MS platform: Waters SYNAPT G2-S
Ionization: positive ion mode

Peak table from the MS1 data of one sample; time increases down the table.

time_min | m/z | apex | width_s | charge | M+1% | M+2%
5.51 | 381.172 | 4.7e2 | 9 | - | - | -
5.51 | 185.092 | 4.1e2 | 5 | - | - | -
5.53 | 240.095 | 1.7e3 | 6 | - | - | -
5.53 | 155.081 | 9.7e2 | 20 | - | - | -
5.53 | 256.068 | 9.0e2 | 5 | - | - | -
5.53 | 269.122 | 6.7e2 | 9 | - | - | -
5.53 | 360.069 | 6.4e2 | 6 | - | - | -
5.53 | 245.148 | 5.6e2 | 9 | - | - | -
5.53 | 376.042 | 5.5e2 | 5 | - | - | -
5.53 | 197.053 | 5.2e2 | 6 | - | - | -
5.53 | 351.067 | 4.9e2 | 7 | - | - | -
5.53 | 196.096 | 4.8e2 | 10 | - | - | -
5.53 | 323.111 | 4.5e2 | 5 | - | - | -
5.53 | 147.092 | 4.3e2 | 14 | - | - | -
5.53 | 184.037 | 4.2e2 | 8 | - | - | -
5.55 | 283.139 | 1.8e3 | 18 | - | - | -
5.55 | 397.147 | 4.2e2 | 11 | - | - | -
5.56 | 190.118 | 2.0e3 | 18 | - | - | -
5.56 | 152.057 | 9.2e2 | 9 | - | - | -
5.56 | 155.043 | 5.4e2 | 7 | - | - | -
5.56 | 158.117 | 4.8e2 | 11 | - | - | -
5.56 | 335.109 | 4.1e2 | 7 | - | - | -
5.58 | 100.076 | 4.4e2 | 14 | - | - | -
5.60 | 311.037 | 1.2e3 | 6 | - | - | -
5.60 | 203.138 | 8.0e2 | 10 | - | - | -
5.60 | 335.094 | 5.6e2 | 16 | - | - | -
5.60 | 319.135 | 4.8e2 | 9 | - | - | -
5.60 | 327.010 | 4.7e2 | 5 | - | - | -
5.62 | 113.023 | 1.5e3 | 6 | - | - | -
5.62 | 229.129 | 7.4e2 | 7 | - | - | -
5.62 | 166.097 | 7.4e2 | 11 | - | - | -
5.62 | 253.129 | 6.2e2 | 8 | - | - | -
5.65 | 262.126 | 5.1e2 | 10 | - | - | -
5.65 | 154.059 | 4.2e2 | 16 | - | - | -
5.68 | 447.091 | 2.0e3 | 11 | 1 | 38 | -
5.68 | 261.123 | 1.4e3 | 7 | - | - | -
5.70 | 275.159 | 1.7e3 | 7 | 1 | 13 | -
5.70 | 136.048 | 7.7e2 | 19 | - | - | -
5.70 | 271.060 | 5.8e2 | 10 | - | - | -
5.70 | 437.153 | 4.4e2 | 5 | - | - | -
5.71 | 334.175 | 8.2e2 | 8 | - | - | -
5.73 | 134.096 | 9.4e2 | 5 | - | - | -
5.73 | 239.138 | 8.4e2 | 6 | - | - | -
5.73 | 343.062 | 7.4e2 | 5 | 1 | 20 | -
5.73 | 145.049 | 5.2e2 | 8 | - | - | -
5.73 | 359.036 | 4.5e2 | 4 | - | - | -
5.73 | 326.087 | 4.1e2 | 9 | - | - | -
5.75 | 203.140 | 7.1e2 | 4 | - | - | -
5.75 | 266.154 | 4.1e2 | 6 | - | - | -
5.76 | 241.130 | 9.3e2 | 20 | - | - | -
5.76 | 133.073 | 6.6e2 | 12 | - | - | -
5.78 | 325.088 | 1.0e3 | 6 | - | - | -
5.78 | 204.068 | 5.2e2 | 7 | 1 | 15 | -
5.80 | 224.092 | 6.6e2 | 5 | - | - | -
5.80 | 167.070 | 5.1e2 | 10 | - | - | -
5.82 | 189.087 | 1.9e3 | 14 | - | - | -
5.83 | 265.154 | 1.1e3 | 11 | - | - | -
5.83 | 592.295 | 7.7e2 | 12 | 1 | 32 | -
5.83 | 346.053 | 7.1e2 | 5 | - | - | -
5.83 | 323.218 | 4.9e2 | 7 | - | - | -
5.85 | 381.173 | 4.3e2 | 7 | - | - | -
5.87 | 263.146 | 1.9e3 | 18 | - | - | -
5.87 | 114.066 | 1.1e3 | 20 | - | - | -
5.87 | 152.057 | 9.1e2 | 5 | - | - | -
5.87 | 154.134 | 8.7e2 | 6 | - | - | -
5.87 | 196.056 | 7.6e2 | 11 | - | - | -
5.87 | 115.050 | 5.9e2 | 5 | - | - | -
5.87 | 170.033 | 5.3e2 | 21 | - | - | -
5.87 | 525.283 | 4.6e2 | 5 | - | - | -
5.90 | 198.124 | 8.5e2 | 10 | - | - | -
5.90 | 461.259 | 4.5e2 | 5 | - | - | -
5.92 | 244.128 | 9.1e2 | 8 | - | - | -
5.92 | 305.302 | 8.8e2 | 62 | - | - | -
5.92 | 169.035 | 8.6e2 | 6 | - | - | -
5.92 | 310.175 | 7.2e2 | 6 | - | - | -
5.92 | 264.159 | 5.9e2 | 11 | - | - | -
5.95 | 319.126 | 1.3e3 | 9 | 1 | 19 | -
5.95 | 335.099 | 9.1e2 | 8 | - | - | -
5.95 | 271.060 | 9.1e2 | 6 | 1 | 19 | -
5.95 | 152.070 | 6.8e2 | 8 | - | - | -
5.95 | 281.099 | 6.7e2 | 6 | - | - | -
5.95 | 192.123 | 4.6e2 | 13 | - | - | -
5.95 | 207.113 | 4.1e2 | 10 | - | - | -
5.96 | 168.065 | 7.8e2 | 7 | - | - | -
5.98 | 346.219 | 7.1e2 | 11 | - | - | -
6.00 | 266.150 | 6.7e2 | 5 | - | - | -
6.00 | 238.144 | 6.2e2 | 6 | - | - | -
6.00 | 171.096 | 5.3e2 | 13 | - | - | -
6.02 | 316.210 | 9.3e2 | 12 | 1 | 21 | -
6.02 | 243.145 | 8.2e2 | 9 | - | - | -
6.02 | 382.108 | 7.2e2 | 5 | - | - | -
6.03 | 128.071 | 5.9e2 | 6 | - | - | -
6.03 | 231.159 | 4.9e2 | 7 | - | - | -
6.05 | 156.102 | 1.0e3 | 9 | - | - | -
6.05 | 283.139 | 5.0e2 | 7 | - | - | -
6.05 | 159.077 | 4.4e2 | 18 | - | - | -
6.07 | 118.061 | 2.0e3 | 12 | - | - | -
6.07 | 173.092 | 1.2e3 | 9 | - | - | -
6.07 | 242.156 | 8.8e2 | 13 | - | - | -
6.07 | 144.114 | 5.6e2 | 7 | - | - | -
6.07 | 123.055 | 4.2e2 | 4 | - | - | -
6.08 | 167.070 | 5.6e2 | 6 | - | - | -
6.08 | 243.064 | 4.2e2 | 7 | - | - | -
6.10 | 180.101 | 1.3e3 | 15 | - | - | -
6.10 | 111.055 | 5.4e2 | 14 | - | - | -
6.10 | 211.145 | 5.3e2 | 14 | - | - | -
6.12 | 104.071 | 1.4e3 | 16 | - | - | -
6.12 | 221.128 | 5.8e2 | 18 | - | - | -
6.14 | 128.082 | 1.9e3 | 14 | - | - | -
6.14 | 319.126 | 1.0e3 | 8 | - | - | -
6.14 | 175.107 | 5.9e2 | 14 | - | - | -
6.14 | 112.076 | 5.1e2 | 24 | - | - | -
6.15 | 129.066 | 2.3e3 | 19 | 1 | 15 | -
6.15 | 194.117 | 1.7e3 | 21 | - | - | -
6.15 | 279.133 | 1.6e3 | 20 | 1 | 16 | -
6.15 | 251.138 | 1.3e3 | 11 | - | - | -
6.15 | 164.070 | 1.2e3 | 11 | - | - | -
6.15 | 335.073 | 8.4e2 | 9 | - | - | -
6.15 | 432.086 | 8.2e2 | 10 | - | - | -
6.15 | 257.080 | 5.2e2 | 4 | - | - | -
6.15 | 211.142 | 4.1e2 | 17 | - | - | -
6.17 | 335.099 | 8.9e2 | 8 | - | - | -
6.17 | 332.132 | 4.8e2 | 8 | - | - | -
6.19 | 592.296 | 1.2e3 | 7 | 1 | 40 | 14
6.19 | 141.066 | 7.4e2 | 6 | - | - | -
6.19 | 297.732 | 5.7e2 | 9 | - | - | -
6.19 | 152.038 | 4.4e2 | 5 | - | - | -
6.22 | 145.050 | 1.9e3 | 8 | - | - | -
6.22 | 127.039 | 1.9e3 | 10 | 1 | 9 | -
6.22 | 346.221 | 1.6e3 | 9 | 1 | 18 | -
6.22 | 163.060 | 1.1e3 | 11 | - | - | -
6.22 | 325.113 | 7.3e2 | 7 | - | - | -
6.22 | 273.108 | 6.4e2 | 7 | - | - | -
6.22 | 360.151 | 5.9e2 | 7 | - | - | -
6.22 | 333.116 | 5.1e2 | 15 | - | - | -
6.22 | 315.166 | 4.9e2 | 7 | - | - | -
6.22 | 177.102 | 4.8e2 | 9 | - | - | -
6.22 | 180.086 | 4.6e2 | 8 | - | - | -
6.22 | 228.068 | 4.4e2 | 7 | - | - | -
6.23 | 130.097 | 1.7e3 | 6 | - | - | -
6.23 | 286.174 | 1.0e3 | 6 | - | - | -
6.23 | 531.130 | 6.4e2 | 7 | - | - | -
6.23 | 310.175 | 4.8e2 | 7 | - | - | -
6.23 | 143.082 | 4.4e2 | 12 | - | - | -
6.23 | 527.175 | 4.3e2 | 5 | - | - | -
6.25 | 270.064 | 1.4e3 | 7 | - | - | -
6.25 | 298.091 | 1.0e3 | 7 | 1 | 17 | -
6.25 | 281.111 | 8.9e2 | 10 | - | - | -
6.25 | 273.180 | 8.0e2 | 10 | - | - | -
6.25 | 347.096 | 7.1e2 | 8 | - | - | -
6.25 | 360.201 | 6.4e2 | 9 | - | - | -
6.25 | 547.104 | 5.6e2 | 10 | - | - | -
6.25 | 252.053 | 4.8e2 | 10 | - | - | -
6.25 | 237.123 | 4.7e2 | 12 | - | - | -
6.25 | 311.074 | 4.1e2 | 9 | - | - | -
6.25 | 425.112 | 4.1e2 | 11 | - | - | -
6.27 | 367.148 | 2.0e3 | 13 | 1 | 20 | -
6.27 | 171.065 | 1.0e3 | 10 | - | - | -
6.28 | 247.164 | 1.1e3 | 18 | 1 | 12 | -
6.28 | 508.274 | 6.2e2 | 5 | - | - | -
6.28 | 222.159 | 5.3e2 | 16 | - | - | -
6.28 | 302.086 | 4.9e2 | 9 | - | - | -
6.28 | 208.097 | 4.7e2 | 9 | - | - | -
6.30 | 142.086 | 9.0e2 | 11 | - | - | -
6.30 | 261.045 | 8.0e2 | 9 | 1 | 25 | -
6.30 | 230.114 | 7.4e2 | 20 | - | - | -
6.30 | 235.107 | 6.1e2 | 7 | - | - | -
6.30 | 243.145 | 5.8e2 | 6 | - | - | -
6.30 | 317.079 | 5.4e2 | 5 | - | - | -
6.30 | 216.122 | 5.1e2 | 9 | - | - | -
6.30 | 147.119 | 4.6e2 | 3 | - | - | -
6.30 | 343.159 | 4.5e2 | 10 | - | - | -
6.32 | 219.047 | 5.6e2 | 6 | - | - | -
6.32 | 296.167 | 5.0e2 | 7 | - | - | -
6.32 | 243.065 | 4.4e2 | 5 | - | - | -
6.34 | 176.091 | 6.1e2 | 5 | - | - | -
6.34 | 143.028 | 5.8e2 | 5 | - | - | -
6.34 | 258.096 | 4.4e2 | 12 | - | - | -
6.35 | 295.164 | 1.4e3 | 12 | - | - | -
6.35 | 212.091 | 1.1e3 | 8 | - | - | -
6.35 | 379.069 | 6.5e2 | 6 | - | - | -
6.35 | 156.065 | 4.8e2 | 8 | - | - | -
6.35 | 185.128 | 4.8e2 | 6 | - | - | -
6.35 | 351.103 | 4.7e2 | 6 | - | - | -
6.37 | 519.112 | 8.2e2 | 11 | 1 | 31 | -
6.37 | 231.145 | 6.5e2 | 8 | - | - | -
6.37 | 491.097 | 6.3e2 | 6 | - | - | -
6.37 | 289.137 | 4.3e2 | 9 | - | - | -
6.39 | 410.103 | 1.5e3 | 4 | 1 | 18 | -
6.39 | 448.059 | 1.4e3 | 5 | - | - | -
6.39 | 335.072 | 1.3e3 | 5 | - | - | -
6.39 | 453.142 | 1.3e3 | 11 | 1 | 26 | -
6.39 | 307.077 | 1.2e3 | 5 | - | - | -
6.39 | 432.083 | 1.0e3 | 4 | - | - | -
6.39 | 422.101 | 1.0e3 | 13 | - | - | -
6.39 | 362.099 | 6.9e2 | 3 | - | - | -
6.39 | 475.124 | 6.2e2 | 18 | - | - | -
6.39 | 323.160 | 5.6e2 | 9 | 1 | 24 | -
6.39 | 191.048 | 5.3e2 | 6 | - | - | -
6.39 | 311.120 | 4.2e2 | 6 | - | - | -
